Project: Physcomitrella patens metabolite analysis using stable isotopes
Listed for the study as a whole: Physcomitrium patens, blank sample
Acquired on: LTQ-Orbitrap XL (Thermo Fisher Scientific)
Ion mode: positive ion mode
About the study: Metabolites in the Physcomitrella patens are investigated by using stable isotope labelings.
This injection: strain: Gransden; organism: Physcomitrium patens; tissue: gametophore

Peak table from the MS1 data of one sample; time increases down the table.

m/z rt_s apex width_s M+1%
617.424 3234 2.3e4 24 38
600.419 3240 1.1e5 15 25
599.416 3240 1.1e5 45 -
771.509 3243 1.2e5 36 50
780.569 3243 1.0e5 33 47
587.473 3243 5.5e4 33 42
787.483 3243 4.5e4 33 47
836.596 3243 2.9e4 29 54
749.527 3243 1.7e4 33 53
850.612 3249 1.6e4 33 60
615.412 3261 1.8e4 48 33
987.617 3270 7.0e4 24 58
996.678 3270 3.8e4 27 54
1052.704 3270 1.8e4 27 62
1003.591 3273 2.4e4 27 54
641.524 3273 2.1e4 25 51
940.614 3282 5.3e4 18 51
585.461 3282 3.6e4 18 41
947.528 3282 3.0e4 21 57
996.642 3282 2.7e4 18 50
1010.657 3282 1.7e4 15 61
931.554 3285 9.4e4 24 54
628.510 3288 1.6e4 21 31
584.483 3300 2.6e4 21 35
882.487 3300 2.1e4 243 52
792.575 3303 8.2e4 21 52
797.530 3303 2.2e4 21 47
1237.378 3315 4.5e4 234 -
653.309 3315 2.4e4 24 45
501.387 3315 1.7e4 21 -
876.818 3324 2.9e4 109 59
904.840 3324 1.8e4 115 -
457.360 3333 1.8e4 18 22
847.552 3336 4.7e4 25 58
856.612 3339 2.5e4 25 50
978.780 3346 4.3e4 49 59
992.796 3346 2.2e4 55 68
983.736 3346 1.9e4 61 56
1002.635 3352 1.9e4 19 57
593.287 3361 1.1e5 21 40
902.834 3370 1.2e5 115 61
880.489 3370 8.0e4 242 63
1234.383 3370 7.0e4 131 104
952.616 3370 4.2e4 15 63
932.647 3370 3.5e4 25 46
1008.680 3370 3.4e4 28 52
1087.343 3370 3.0e4 72 75
1086.343 3370 2.7e4 133 -
1105.686 3370 2.1e4 21 70
702.226 3370 2.1e4 142 -
938.299 3370 2.1e4 243 76
702.601 3370 1.9e4 158 -
1308.403 3370 1.8e4 129 95
957.572 3370 1.7e4 15 55
1028.337 3370 1.6e4 131 -
628.206 3379 9.6e4 21 43
642.221 3379 4.8e4 21 32
1238.376 3379 2.4e4 245 -
1026.334 3379 2.1e4 244 -
1310.403 3379 1.9e4 133 -
792.575 3388 6.5e4 27 50
797.530 3392 4.4e4 24 51
806.590 3392 1.8e4 24 53
680.491 3398 1.9e4 43 -
694.507 3401 1.1e5 32 45
978.631 3404 8.0e4 15 60
983.586 3404 7.0e4 17 56
963.617 3404 3.5e4 17 -
992.647 3404 1.8e4 12 58
958.662 3407 4.3e4 17 49
1019.234 3407 2.7e4 18 72
557.104 3407 1.7e4 17 -
764.550 3410 4.0e4 28 58
708.523 3410 3.7e4 41 46
736.555 3410 3.5e4 8 -
624.210 3410 3.0e4 10 -
750.534 3410 2.6e4 32 -
917.851 3410 2.1e4 51 -
188.632 3410 1.8e4 13 -
184.006 3412 1.2e5 6 -
799.548 3412 3.2e4 10 45
550.190 3412 3.2e4 10 -
617.524 3412 2.3e4 10 -
111.041 3412 2.3e4 6 -
637.493 3412 2.3e4 10 40
144.984 3412 2.3e4 10 -
535.357 3412 2.2e4 10 -
115.966 3412 1.9e4 6 -
354.324 3412 1.8e4 10 -
101.510 3412 1.7e4 6 -
110.022 3414 1.1e5 6 -
